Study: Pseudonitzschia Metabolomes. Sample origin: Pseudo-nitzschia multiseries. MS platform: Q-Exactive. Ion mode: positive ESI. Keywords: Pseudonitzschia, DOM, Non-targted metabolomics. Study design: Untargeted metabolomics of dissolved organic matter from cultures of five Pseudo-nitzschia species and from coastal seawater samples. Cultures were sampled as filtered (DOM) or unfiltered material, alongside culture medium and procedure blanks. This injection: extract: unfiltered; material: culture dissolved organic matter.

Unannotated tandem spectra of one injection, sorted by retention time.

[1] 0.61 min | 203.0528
low [below 5%]: [102.903; 179.917; 184.956; 197.926]
mid [5-20%]: [120.879; 161.940; 179.951]
high [above 20% of base peak]: [203.053]

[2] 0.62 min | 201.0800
low [below 5%]: [186.101]
mid [5-20%]: [177.918]
high [above 20% of base peak]: [118.881; 195.928]

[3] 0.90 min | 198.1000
low [below 5%]: [112.059]
high [above 20% of base peak]: [138.066; 139.070]

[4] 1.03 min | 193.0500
mid [5-20%]: [87.026; 97.029; 143.016; 193.052]
high [above 20% of base peak]: [84.057; 147.048; 161.027]

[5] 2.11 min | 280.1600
low [below 5%]: [99.044; 124.077; 177.078; 262.070; 262.109; 262.147; 263.101]
high [above 20% of base peak]: [280.163]

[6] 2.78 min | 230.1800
mid [5-20%]: [180.139]
high [above 20% of base peak]: [198.149]

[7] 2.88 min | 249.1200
low [below 5%]: [188.095]
mid [5-20%]: [203.119; 216.090]
high [above 20% of base peak]: [231.113]

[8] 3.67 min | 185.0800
low [below 5%]: [79.055; 95.086; 107.049; 121.101; 125.079]
mid [5-20%]: [84.960; 93.070; 97.065; 111.044; 111.081; 121.065; 123.081; 125.060; 149.060; 153.074; 167.071]
high [above 20% of base peak]: [139.076; 185.079]

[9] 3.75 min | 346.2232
low [below 5%]: [93.070; 95.086; 97.065; 124.076; 129.091]
mid [5-20%]: [111.081; 120.066; 153.091; 176.129]
high [above 20% of base peak]: [102.055; 346.226]

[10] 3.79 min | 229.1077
mid [5-20%]: [95.049; 95.086; 109.065; 135.081; 183.102; 211.096; 215.091]
high [above 20% of base peak]: [105.070; 123.081; 133.065; 151.076; 161.060; 165.091; 169.086; 179.071; 193.086; 197.081; 229.105]

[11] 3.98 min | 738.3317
low [below 5%]: [186.092; 212.092; 229.118]
mid [5-20%]: [199.072; 216.098; 217.082; 246.146; 392.146; 493.191]
high [above 20% of base peak]: [120.081; 249.123; 277.118]

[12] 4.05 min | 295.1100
mid [5-20%]: [277.105]
high [above 20% of base peak]: [191.068; 249.110]
